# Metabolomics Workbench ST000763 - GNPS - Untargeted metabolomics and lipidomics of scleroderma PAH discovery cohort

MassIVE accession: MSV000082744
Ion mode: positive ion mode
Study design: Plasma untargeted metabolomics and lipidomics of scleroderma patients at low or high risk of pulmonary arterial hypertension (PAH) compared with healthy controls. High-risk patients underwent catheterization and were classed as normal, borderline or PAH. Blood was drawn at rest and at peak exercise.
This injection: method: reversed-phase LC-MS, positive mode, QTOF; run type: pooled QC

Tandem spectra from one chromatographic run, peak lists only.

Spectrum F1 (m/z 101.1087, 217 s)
53.038   1% | 54.042   1% | 55.057   10% | 56.060   21% | 59.063   29% | 59.085   1% | 60.049   1% | 84.090   28% | 101.110   100%.

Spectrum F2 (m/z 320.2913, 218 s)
88.113   2% | 98.977   5% | 102.124   1% | 159.026   5% | 200.060   17% | 219.062   5% | 219.094   3% | 237.134   4% | 320.289   100%.

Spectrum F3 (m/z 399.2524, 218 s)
55.060   2% | 59.064   4% | 88.111   3% | 88.123   1% | 101.096   7% | 143.007   2% | 143.018   1% | 175.016   11% | 199.072   17% | 243.093   1% | 256.965   12% | 256.978   2% | 278.938   2% | 298.299   2% | 298.325   5% | 299.162   27% | 312.202   2% | 338.967   26% | 339.010   3% | 381.312   3% | 381.338   5% | 399.255   100%.

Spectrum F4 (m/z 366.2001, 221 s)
88.076   3% | 88.114   28% | 100.112   3% | 127.086   3% | 139.017   3% | 181.063   5% | 198.124   3% | 201.045   8% | 223.075   3% | 223.109   25% | 223.149   3% | 265.129   4% | 279.094   100% | 280.209   4% | 283.174   5% | 324.148   4% | 324.201   9% | 331.153   2% | 348.230   4% | 349.262   6% | 349.297   13%.

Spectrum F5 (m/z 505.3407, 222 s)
59.064   18% | 133.069   2% | 134.075   4% | 159.113   1% | 188.152   1% | 338.217   1% | 340.957   2% | 340.985   1% | 384.956   1% | 385.011   1% | 422.218   2% | 422.241   1% | 422.264   2% | 429.358   3% | 444.988   1% | 447.372   13% | 487.436   2% | 488.289   8% | 505.338   100%.

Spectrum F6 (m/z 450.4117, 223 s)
59.063   100% | 60.065   13% | 60.084   10% | 89.058   4% | 133.085   4% | 149.026   7% | 151.096   7% | 266.996   8% | 281.057   8% | 283.093   7% | 341.057   17% | 343.074   4% | 347.316   44% | 347.343   3% | 390.198   4% | 391.287   9% | 415.356   31% | 433.153   5% | 433.220   6% | 433.356   8% | 433.389   5% | 433.405   7%.

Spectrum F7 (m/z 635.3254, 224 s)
59.062   1% | 100.116   1% | 163.105   1% | 215.143   2% | 219.165   2% | 219.179   1% | 250.179   1% | 271.208   2% | 279.121   1% | 295.197   1% | 295.208   1% | 361.095   2% | 467.138   3% | 467.149   3% | 523.199   16% | 579.270   29% | 591.304   2% | 618.164   1% | 635.330   100%.

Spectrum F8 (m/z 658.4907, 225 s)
83.088   1% | 100.113   8% | 133.069   1% | 133.086   1% | 147.119   1% | 177.092   14% | 177.116   1% | 268.164   1% | 311.043   1% | 459.265   3% | 459.280   2% | 473.258   1% | 559.301   3% | 573.455   1% | 597.413   2% | 598.309   1% | 598.427   17% | 622.414   1% | 641.334   1% | 641.407   4% | 641.489   2% | 658.492   100%.

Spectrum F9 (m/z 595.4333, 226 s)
59.063   8% | 100.112   10% | 101.109   3% | 119.088   2% | 217.156   5% | 279.222   4% | 279.237   5% | 280.239   6% | 317.188   2% | 457.999   2% | 461.305   2% | 476.360   2% | 488.071   2% | 514.466   5% | 542.462   6% | 560.476   24% | 577.379   2% | 577.395   3% | 577.498   9% | 578.352   3% | 578.479   8% | 595.426   100%.

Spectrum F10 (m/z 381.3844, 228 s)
74.100   8% | 84.083   17% | 88.114   9% | 126.101   6% | 127.088   4% | 142.078   9% | 143.154   13% | 154.937   5% | 157.098   16% | 172.939   5% | 172.949   12% | 185.102   13% | 195.123   16% | 212.135   8% | 255.174   3% | 258.985   3% | 260.952   35% | 260.966   6% | 321.017   7% | 321.197   3% | 364.283   11% | 381.386   100%.

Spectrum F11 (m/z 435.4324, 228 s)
55.056   5% | 59.061   3% | 83.088   4% | 84.081   2% | 84.091   3% | 100.113   100% | 183.046   5% | 197.135   3% | 228.999   11% | 352.166   7% | 352.195   11% | 352.231   16% | 379.104   7% | 417.358   14% | 417.385   23% | 435.427   83%.

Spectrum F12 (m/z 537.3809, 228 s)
59.062   13% | 129.053   10% | 147.068   4% | 239.237   13% | 281.049   16% | 282.050   12% | 385.297   91% | 403.301   100% | 417.232   2%.

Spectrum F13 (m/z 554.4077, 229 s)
88.113   4% | 111.045   3% | 123.123   3% | 129.055   13% | 147.068   5% | 223.066   3% | 239.238   3% | 257.240   3% | 385.292   79% | 403.306   100% | 490.475   3% | 519.369   17% | 536.437   3% | 537.375   62% | 537.510   5% | 554.406   5%.

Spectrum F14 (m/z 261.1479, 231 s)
98.976   100% | 98.999   6% | 99.978   25% | 140.002   24% | 140.033   8% | 141.006   17% | 158.996   14% | 159.035   34% | 159.965   5% | 160.003   12% | 160.014   3% | 160.036   31% | 200.016   5% | 200.908   4% | 200.934   6% | 200.967   5% | 201.021   11% | 201.065   21% | 219.058   10% | 219.092   4% | 220.050   5% | 226.188   4%.

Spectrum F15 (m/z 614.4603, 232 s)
103.043   1% | 119.084   1% | 133.066   3% | 147.118   1% | 177.091   31% | 221.147   1% | 281.014   1% | 281.250   2% | 335.170   1% | 415.236   4% | 429.220   1% | 489.060   3% | 494.349   2% | 555.173   3% | 561.475   2% | 563.352   1% | 579.488   3% | 597.317   1% | 597.393   1% | 597.447   3% | 612.499   2% | 614.459   100%.

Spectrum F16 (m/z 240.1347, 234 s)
82.031   2% | 84.084   5% | 85.041   28% | 85.086   2% | 127.087   51% | 133.088   7% | 139.084   8% | 149.024   8% | 155.085   6% | 156.048   6% | 157.977   3% | 164.082   3% | 180.979   4% | 181.050   3% | 181.098   10% | 195.126   3% | 198.088   4% | 198.110   3% | 198.126   8% | 223.098   4% | 223.118   5% | 240.137   100%.

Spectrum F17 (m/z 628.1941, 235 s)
73.050   2% | 100.113   3% | 207.032   7% | 223.064   25% | 241.081   2% | 266.996   16% | 281.053   19% | 297.075   5% | 339.040   2% | 341.016   18% | 355.069   86% | 371.101   100% | 389.114   5% | 429.087   17% | 445.119   20% | 583.419   2% | 593.156   9% | 611.169   4% | 611.299   5% | 611.312   2% | 611.395   3% | 628.194   73%.

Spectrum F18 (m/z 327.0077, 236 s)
80.976   2% | 98.985   100% | 100.115   6% | 128.950   4% | 151.052   4% | 152.065   9% | 153.067   4% | 155.078   4% | 168.059   3% | 174.990   64% | 214.159   3% | 215.025   31% | 228.094   5% | 229.098   7% | 233.040   6% | 250.999   53% | 251.054   15% | 266.881   3% | 266.994   3% | 310.179   2% | 327.009   84%.

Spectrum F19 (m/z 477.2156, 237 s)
84.084   3% | 117.009   6% | 147.019   11% | 183.040   11% | 183.047   16% | 190.947   3% | 228.999   27% | 229.014   16% | 312.906   11% | 361.094   7% | 416.893   6% | 417.150   11% | 435.173   95% | 477.219   100%.

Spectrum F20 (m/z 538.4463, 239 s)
83.046   2% | 100.112   23% | 104.110   3% | 147.068   1% | 159.077   3% | 203.113   1% | 281.051   7% | 299.068   2% | 385.287   6% | 386.287   1% | 386.307   9% | 403.303   2% | 404.313   8% | 413.293   2% | 451.304   2% | 485.458   2% | 503.437   10% | 520.474   2% | 521.140   4% | 521.425   2% | 521.457   5% | 538.443   100%.

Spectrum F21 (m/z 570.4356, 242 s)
89.065   1% | 119.086   1% | 133.066   10% | 177.091   44% | 255.223   4% | 281.255   5% | 327.203   3% | 371.219   1% | 385.195   2% | 459.026   1% | 489.466   8% | 489.491   2% | 507.468   6% | 517.447   1% | 517.467   13% | 535.465   8% | 553.432   1% | 553.464   1% | 553.482   11% | 570.434   100%.

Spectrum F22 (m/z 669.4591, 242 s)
59.065   9% | 119.086   3% | 184.074   2% | 203.138   3% | 219.174   100% | 238.160   3% | 279.089   11% | 279.132   4% | 279.173   3% | 486.439   5% | 566.142   5% | 570.393   4% | 587.411   3% | 596.354   28% | 633.404   9% | 638.420   3% | 652.357   15% | 652.377   12%.

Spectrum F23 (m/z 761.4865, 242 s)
179.106   4% | 219.174   88% | 688.391   4% | 744.455   10% | 761.484   100%.

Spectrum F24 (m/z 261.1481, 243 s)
83.086   3% | 98.975   100% | 99.981   24% | 140.002   38% | 140.984   7% | 141.005   24% | 158.994   18% | 159.033   32% | 160.001   12% | 160.033   21% | 178.079   2% | 184.107   5% | 200.052   2% | 200.069   4% | 201.029   5% | 201.061   18% | 220.053   4% | 244.118   3% | 244.176   4%.

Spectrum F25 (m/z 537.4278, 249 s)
59.058   13% | 59.064   100% | 88.114   36% | 100.116   8% | 282.059   57% | 337.199   31% | 386.318   67% | 417.268   69% | 433.281   53% | 433.303   35% | 436.236   53% | 477.216   37% | 477.327   37%.

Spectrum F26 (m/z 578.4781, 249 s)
279.231   5% | 280.238   2% | 281.234   4% | 347.176   3% | 348.182   3% | 404.242   2% | 419.352   3% | 449.364   4% | 460.310   2% | 479.373   12% | 525.471   9% | 543.480   24% | 561.488   100%.

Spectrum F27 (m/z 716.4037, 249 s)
119.084   22% | 285.168   9% | 413.222   4% | 417.217   5% | 431.220   12% | 431.240   8% | 451.161   12% | 507.228   22% | 539.281   7% | 563.282   22% | 565.294   43% | 569.202   6% | 616.183   18% | 617.184   35% | 617.203   5% | 617.346   5% | 656.269   5% | 656.305   4% | 656.359   8% | 681.368   4% | 699.378   100% | 716.398   97%.

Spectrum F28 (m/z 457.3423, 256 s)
59.063   44% | 88.110   2% | 88.119   13% | 173.044   18% | 232.951   15% | 292.912   10% | 311.113   14% | 313.215   7% | 323.219   21% | 331.917   11% | 345.941   14% | 359.952   15% | 397.296   65% | 416.268   8% | 440.287   16% | 457.342   100%.

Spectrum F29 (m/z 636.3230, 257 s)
563.225   3% | 576.186   3% | 589.283   2% | 601.467   3% | 619.291   100% | 636.317   12%.

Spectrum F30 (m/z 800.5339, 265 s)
184.074   20% | 185.081   2% | 392.295   2% | 720.561   3% | 782.569   100%.

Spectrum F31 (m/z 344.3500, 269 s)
77.041   1% | 98.986   5% | 152.061   2% | 153.069   2% | 174.992   4% | 215.026   3% | 227.093   1% | 233.034   2% | 251.005   4% | 251.041   2% | 327.007   12% | 327.081   48% | 327.199   3% | 344.351   100%.

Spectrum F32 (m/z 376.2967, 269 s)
100.110   1% | 100.117   2% | 163.073   3% | 210.155   1% | 256.961   9% | 293.171   1% | 293.224   4% | 341.244   3% | 359.170   4% | 359.309   9% | 374.272   4% | 376.294   100%.

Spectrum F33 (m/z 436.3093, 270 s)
98.977   2% | 113.134   2% | 147.117   3% | 149.022   59% | 153.054   3% | 167.033   11% | 229.000   3% | 261.150   6% | 275.171   5% | 279.158   10% | 374.271   7% | 376.288   45% | 391.282   62% | 418.167   3% | 419.166   100% | 419.314   12%.

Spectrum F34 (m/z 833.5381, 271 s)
163.111   3% | 217.158   2% | 219.173   6% | 417.158   35% | 486.226   2% | 498.222   5% | 524.275   3% | 542.281   1% | 562.335   2% | 592.269   21% | 648.325   10% | 686.378   2% | 704.395   8% | 742.449   4% | 760.443   2% | 760.471   1% | 780.496   1% | 798.485   2% | 798.506   1% | 815.558   3% | 816.516   2% | 833.545   100%.

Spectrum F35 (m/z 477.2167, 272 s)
57.073   2% | 147.117   2% | 159.080   4% | 193.040   3% | 205.041   3% | 213.163   5% | 215.143   14% | 223.052   21% | 241.063   2% | 243.174   5% | 271.206   24% | 279.115   36% | 297.125   2% | 305.034   19% | 335.177   66% | 361.096   47% | 417.159   100% | 477.217   8%.

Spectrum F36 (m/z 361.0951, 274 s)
57.072   3% | 91.052   2% | 141.005   2% | 147.015   3% | 159.082   2% | 163.074   4% | 164.076   6% | 198.971   3% | 210.987   2% | 215.144   10% | 223.051   19% | 240.990   14% | 241.063   6% | 249.067   3% | 257.000   3% | 279.119   12% | 300.930   3% | 301.054   6% | 305.034   20% | 305.126   3% | 316.959   3% | 361.100   100%.

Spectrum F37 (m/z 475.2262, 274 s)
147.021   7% | 147.117   2% | 148.024   2% | 149.025   2% | 165.032   3% | 210.991   3% | 229.001   3% | 279.117   2% | 305.035   2% | 307.037   3% | 335.175   3% | 361.093   2% | 362.096   4% | 363.104   7% | 389.150   3% | 417.159   10% | 418.164   31% | 419.164   100% | 475.227   65%.

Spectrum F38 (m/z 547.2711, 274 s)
59.064   14% | 74.098   2% | 547.276   100%.

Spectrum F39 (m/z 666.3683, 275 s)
335.179   2% | 433.154   3% | 453.121   3% | 509.186   12% | 565.246   11% | 621.312   100% | 666.370   98%.

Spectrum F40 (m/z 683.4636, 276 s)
336.180   3% | 454.130   2% | 455.132   3% | 510.189   10% | 511.194   14% | 566.254   5% | 567.254   11% | 567.277   2% | 621.312   4% | 622.318   16% | 623.319   100% | 683.468   10%.

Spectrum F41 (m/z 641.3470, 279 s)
337.183   2% | 455.128   3% | 456.130   3% | 510.186   3% | 511.191   11% | 512.193   16% | 567.252   5% | 568.256   16% | 623.315   6% | 624.318   100% | 641.346   18%.

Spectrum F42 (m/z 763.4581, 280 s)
143.117   4% | 143.154   100% | 703.301   11% | 763.453   30%.

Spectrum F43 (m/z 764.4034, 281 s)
102.092   3% | 143.119   3% | 143.154   68% | 144.107   3% | 144.156   22% | 335.177   3% | 453.119   2% | 509.186   14% | 565.249   12% | 579.534   3% | 621.308   100% | 663.317   15% | 704.303   13%.

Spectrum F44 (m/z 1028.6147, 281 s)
509.183   5% | 565.248   7% | 621.309   100% | 638.335   33% | 1028.614   12%.

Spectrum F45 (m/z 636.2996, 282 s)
184.075   12% | 321.153   3% | 337.152   24% | 453.117   6% | 477.161   2% | 494.925   2% | 509.165   2% | 509.189   14% | 565.247   13% | 619.294   100% | 621.274   3% | 621.310   53% | 636.303   3%.

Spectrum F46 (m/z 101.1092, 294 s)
54.045   1% | 55.057   10% | 55.891   1% | 56.061   16% | 59.063   31% | 60.047   4% | 83.085   1% | 84.089   15% | 101.111   100%.

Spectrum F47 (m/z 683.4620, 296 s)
59.064   7% | 224.059   1% | 242.198   1% | 273.213   1% | 494.395   1% | 500.443   1% | 510.199   2% | 511.175   1% | 511.193   2% | 545.272   2% | 567.253   5% | 567.285   1% | 610.287   3% | 622.311   6% | 623.263   1% | 623.318   17% | 623.439   3% | 623.458   1% | 666.319   1% | 683.463   100%.

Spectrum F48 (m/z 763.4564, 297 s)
143.119   9% | 143.155   100% | 184.075   2% | 185.076   2% | 616.180   30% | 703.281   2% | 763.464   47%.

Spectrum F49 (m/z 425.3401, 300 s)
88.111   9% | 100.123   2% | 141.085   3% | 172.981   3% | 239.145   8% | 240.161   1% | 277.036   4% | 326.280   4% | 338.200   5% | 365.013   6% | 365.270   17% | 408.328   3% | 425.340   100%.

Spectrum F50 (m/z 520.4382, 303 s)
88.076   15% | 88.114   52% | 100.110   12% | 133.082   6% | 184.069   14% | 219.118   4% | 357.249   2% | 385.295   9% | 433.151   8% | 502.358   6% | 503.235   2% | 503.288   2% | 503.319   37% | 520.432   100%.

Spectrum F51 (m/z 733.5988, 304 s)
184.073   30% | 675.544   100% | 733.597   16%.

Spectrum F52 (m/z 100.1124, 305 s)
53.042   4% | 55.057   100% | 83.087   83% | 100.114   78%.

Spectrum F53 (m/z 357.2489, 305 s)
59.061   1% | 86.098   4% | 88.109   2% | 96.083   2% | 133.059   2% | 135.924   1% | 162.945   27% | 163.952   3% | 166.059   1% | 184.069   1% | 222.015   9% | 236.235   8% | 236.248   2% | 264.262   6% | 264.285   2% | 270.147   1% | 294.213   3% | 297.032   4% | 348.242   29% | 357.248   100%.

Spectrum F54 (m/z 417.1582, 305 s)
88.116   3% | 162.945   14% | 215.140   11% | 222.017   5% | 223.048   8% | 228.994   10% | 236.234   3% | 335.179   16% | 348.249   17% | 356.102   4% | 357.250   78% | 361.088   3% | 390.177   6% | 417.160   100%.

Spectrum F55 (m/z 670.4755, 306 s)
100.113   12% | 105.068   7% | 119.085   37% | 135.078   5% | 147.115   11% | 239.232   31% | 385.282   18% | 385.299   14% | 501.359   5% | 519.367   53% | 519.389   24% | 653.405   6% | 653.442   100% | 653.481   63% | 653.509   12% | 670.467   88%.

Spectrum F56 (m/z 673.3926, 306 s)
184.072   100% | 560.058   12% | 574.388   37% | 578.093   50%.

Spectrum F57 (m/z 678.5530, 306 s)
125.000   1% | 184.072   25% | 185.075   11% | 186.078   9% | 187.080   2% | 601.472   1% | 618.185   1% | 660.537   1% | 660.563   1% | 675.532   1% | 675.562   1% | 676.363   1% | 678.553   100%.

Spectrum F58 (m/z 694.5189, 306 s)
252.235   1% | 253.258   1% | 264.271   1% | 280.265   2% | 327.281   1% | 346.009   1% | 448.785   1% | 474.466   7% | 492.477   7% | 579.534   21% | 602.966   1% | 621.333   1% | 624.414   1% | 636.396   1% | 636.484   1% | 654.419   4% | 664.982   7% | 669.442   1% | 692.206   1% | 692.292   1% | 694.517   100%.

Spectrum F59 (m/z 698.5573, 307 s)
146.981   2% | 514.461   12% | 515.463   56% | 638.452   13% | 639.456   100%.

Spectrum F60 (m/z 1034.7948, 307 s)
514.457   6% | 638.452   17% | 697.525   100% | 1034.791   58%.

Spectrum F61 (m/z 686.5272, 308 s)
184.073   37% | 474.470   9% | 492.473   3% | 492.483   2% | 514.457   23% | 514.484   2% | 587.339   2% | 638.449   47% | 645.298   6% | 657.005   4% | 657.535   4% | 668.522   3% | 675.543   100% | 686.533   78%.

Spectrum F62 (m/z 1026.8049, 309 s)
638.441   3% | 681.545   3% | 697.528   59% | 698.539   21% | 699.557   6% | 905.064   3% | 995.654   11% | 995.928   35% | 996.652   29% | 1005.899   7% | 1009.594   4% | 1026.797   100%.

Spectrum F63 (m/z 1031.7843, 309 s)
104.108   4% | 679.369   2% | 694.517   11% | 697.533   25% | 698.524   13% | 969.494   6% | 971.609   2% | 1031.779   100%.
